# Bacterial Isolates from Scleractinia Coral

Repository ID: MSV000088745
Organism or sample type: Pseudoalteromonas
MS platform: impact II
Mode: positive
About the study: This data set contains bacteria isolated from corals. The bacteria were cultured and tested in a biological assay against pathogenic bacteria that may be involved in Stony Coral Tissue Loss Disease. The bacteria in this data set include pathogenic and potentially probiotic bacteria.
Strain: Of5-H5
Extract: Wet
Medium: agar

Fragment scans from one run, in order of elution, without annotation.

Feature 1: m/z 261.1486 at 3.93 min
(70.0647 561)|(91.0537 37)|(120.0806 828)|(128.0703 999)

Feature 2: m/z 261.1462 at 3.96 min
(70.0650 665)|(91.0544 41)|(120.0806 999)|(128.0707 887)

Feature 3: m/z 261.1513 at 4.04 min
(70.0651 422)|(86.0966 39)|(120.0805 999)|(128.0706 622)

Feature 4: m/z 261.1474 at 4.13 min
(82.0652 226)|(86.0958 48)|(120.0806 999)|(128.0703 719)

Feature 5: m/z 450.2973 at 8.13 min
(95.0603 560)|(125.0959 151)|(152.0580 48)|(168.0767 768)|(450.2952 999)

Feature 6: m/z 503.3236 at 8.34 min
(70.0650 34)|(83.0855 31)|(97.1011 56)|(110.0710 153)|(166.0615 48)|(207.1235 48)|
(235.1187 955)|(378.2745 30)|(503.3215 999)

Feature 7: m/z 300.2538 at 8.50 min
(86.0968 109)|(114.1277 999)|(300.2536 162)

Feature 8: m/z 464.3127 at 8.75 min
(95.0603 474)|(97.1014 87)|(110.0711 50)|(168.0768 758)|(464.3117 999)

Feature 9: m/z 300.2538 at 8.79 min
(83.0853 46)|(100.1121 999)|(114.1278 675)|(300.2529 195)

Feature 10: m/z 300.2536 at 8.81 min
(83.0853 44)|(100.1122 999)|(114.1277 451)|(300.2533 164)

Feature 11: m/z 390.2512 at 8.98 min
(86.0972 36)|(110.0716 171)|(121.1008 37)|(136.0620 999)|(390.2504 474)

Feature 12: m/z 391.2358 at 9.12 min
(86.0964 49)|(110.0714 293)|(137.0460 999)|(391.2339 478)

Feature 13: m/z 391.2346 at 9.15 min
(86.0973 30)|(95.0855 24)|(110.0712 164)|(137.0460 999)|(391.2343 486)

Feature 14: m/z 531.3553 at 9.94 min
(86.0966 51)|(110.0717 178)|(235.1194 999)|(531.3539 841)

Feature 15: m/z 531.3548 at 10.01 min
(83.0850 26)|(97.1010 49)|(110.0711 176)|(166.0610 54)|(235.1190 999)|(531.3528 808)

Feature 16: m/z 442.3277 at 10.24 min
(86.0964 999)|(130.0858 41)|(172.9711 110)|(245.1858 317)

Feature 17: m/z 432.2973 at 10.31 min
(109.1008 21)|(125.0950 20)|(136.0617 999)|(152.0566 319)|(432.2968 444)

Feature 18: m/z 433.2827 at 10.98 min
(83.0856 22)|(97.1011 57)|(125.0963 54)|(137.0456 999)|(433.2812 405)

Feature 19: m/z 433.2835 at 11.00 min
(81.0706 24)|(97.1014 43)|(107.0858 24)|(121.0393 37)|(125.0958 49)|(137.0455 999)|
(139.0500 117)|(433.2808 332)

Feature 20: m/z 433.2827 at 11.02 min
(81.0697 21)|(97.1011 48)|(121.0396 51)|(137.0457 999)|(139.0501 151)|(150.0776 47)

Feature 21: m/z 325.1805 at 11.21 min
(128.0707 20)|(323.2190 149)|(325.1799 999)

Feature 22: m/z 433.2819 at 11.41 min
(81.0694 29)|(95.0858 21)|(97.1008 47)|(119.0349 25)|(125.0958 46)|(137.0455 999)|
(401.2540 113)|(433.2806 507)

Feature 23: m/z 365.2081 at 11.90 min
(81.0699 45)|(219.1353 367)|(365.2092 999)

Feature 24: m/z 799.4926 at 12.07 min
(107.0488 66)|(123.1162 27)|(139.0863 61)|(145.0650 31)|(165.0658 54)|(183.0763 90)|
(229.1585 242)|(230.1626 54)|(247.1082 38)|(251.1798 26)|(273.1881 380)|(305.2141 468)|
(477.2743 252)|(495.2842 999)

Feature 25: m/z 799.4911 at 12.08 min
(107.0492 70)|(121.1007 24)|(139.0867 69)|(145.0645 45)|(165.0663 44)|(183.0768 91)|
(229.1584 245)|(230.1609 39)|(247.1083 31)|(273.1881 362)|(305.2139 447)|(477.2746 300)|
(495.2846 999)

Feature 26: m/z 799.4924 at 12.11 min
(107.0490 64)|(139.0865 65)|(183.0767 115)|(229.1587 287)|(273.1881 311)|(279.1742 53)|
(305.2141 421)|(477.2745 340)|(495.2852 999)

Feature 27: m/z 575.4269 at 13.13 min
(86.0602 65)|(127.0863 21)|(191.1025 103)|(305.2089 999)

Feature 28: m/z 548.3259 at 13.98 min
(95.0850 31)|(182.0494 999)|(248.0958 161)|(548.3246 441)

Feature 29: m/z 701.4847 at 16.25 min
(137.0459 999)|(251.2014 106)|(701.4850 420)

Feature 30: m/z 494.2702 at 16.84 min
(86.0964 136)|(107.0493 50)|(109.1012 26)|(183.0762 40)|(185.9981 999)|(229.1584 31)|
(331.2601 441)|(364.3206 82)|(477.2750 93)
